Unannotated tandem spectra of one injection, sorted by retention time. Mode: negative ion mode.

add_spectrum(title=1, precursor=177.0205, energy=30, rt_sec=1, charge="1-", mz_values=[72.9916, 75.0075, 78.9574, 100.0078, 101.0036, 102.0066, 113.0008, 130.0181, 131.0138, 132.0338, 133.0296, 134.0261, 141.8668, 146.0258, 147.0286, 174.0091, 175.0040, 177.0190], intensity_values=[0.017, 0.015, 0.045, 0.126, 1.000, 0.013, 0.035, 0.017, 0.075, 0.022, 0.125, 0.019, 0.050, 0.287, 0.013, 0.024, 0.183, 0.095])

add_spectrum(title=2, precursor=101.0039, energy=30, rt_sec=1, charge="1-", mz_values=[71.9466, 89.1174, 101.0036], intensity_values=[0.141, 0.068, 1.000])

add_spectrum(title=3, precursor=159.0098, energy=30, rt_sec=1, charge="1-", mz_values=[100.0079, 101.0036, 102.9869, 114.9875, 116.0035, 130.9824, 159.0103], intensity_values=[0.055, 0.173, 0.012, 0.021, 0.011, 0.062, 1.000])

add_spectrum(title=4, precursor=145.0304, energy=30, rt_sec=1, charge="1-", mz_values=[71.6742, 72.3582, 87.0244, 101.0036, 135.7108, 145.0302], intensity_values=[0.083, 0.059, 0.218, 0.246, 0.055, 1.000])

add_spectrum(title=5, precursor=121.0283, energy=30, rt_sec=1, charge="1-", mz_values=[66.0782, 74.3245, 74.9422, 78.3862, 121.0282], intensity_values=[0.031, 0.036, 0.034, 0.031, 1.000])

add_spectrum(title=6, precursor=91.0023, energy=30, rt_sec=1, mz_values=[53.2929, 58.1374, 71.8500], intensity_values=[0.603, 0.802, 1.000])

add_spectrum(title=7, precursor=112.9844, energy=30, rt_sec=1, mz_values=[68.9942, 106.0534, 112.9849], intensity_values=[1.000, 0.010, 0.062])

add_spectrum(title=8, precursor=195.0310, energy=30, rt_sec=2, mz_values=[61.0087, 89.0034, 92.9276, 116.9994, 123.8329, 130.9909, 134.0261, 158.8450, 160.8404, 162.8380, 190.9991, 193.0154, 195.0302], intensity_values=[0.025, 0.085, 0.012, 0.022, 0.011, 0.047, 0.013, 0.019, 1.000, 0.016, 0.020, 0.031, 0.033])

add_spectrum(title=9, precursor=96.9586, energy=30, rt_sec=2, mz_values=[70.9250, 78.9575, 79.9558, 95.0210, 96.9584], intensity_values=[0.024, 0.368, 0.041, 0.009, 1.000])

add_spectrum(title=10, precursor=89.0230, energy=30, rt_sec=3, mz_values=[59.0125, 60.9915, 72.9916, 89.0233], intensity_values=[0.157, 0.222, 0.159, 1.000])

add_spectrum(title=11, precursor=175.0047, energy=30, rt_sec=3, mz_values=[67.9119, 72.9916, 75.0068, 79.8744, 100.0069, 101.0037, 103.9181, 105.9437, 117.0354, 118.0288, 118.9647, 130.0181, 130.9432, 132.0338, 145.0287, 146.0260, 146.9594], intensity_values=[0.015, 0.145, 0.049, 0.017, 0.238, 0.393, 0.018, 0.016, 0.019, 0.016, 0.080, 0.016, 0.085, 0.021, 0.156, 0.387, 1.000])

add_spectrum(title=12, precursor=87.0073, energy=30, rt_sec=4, mz_values=[70.8853, 71.6419, 76.1725, 87.0075], intensity_values=[0.211, 0.494, 0.206, 1.000])

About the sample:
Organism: Homo sapiens
MS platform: Agilent 6545 QTOF
Extract: 80% methanol
Genotype: KDM2B knockdown (shKDM2B)
Strain: MDA-MB-231
Material: breast cancer cells
This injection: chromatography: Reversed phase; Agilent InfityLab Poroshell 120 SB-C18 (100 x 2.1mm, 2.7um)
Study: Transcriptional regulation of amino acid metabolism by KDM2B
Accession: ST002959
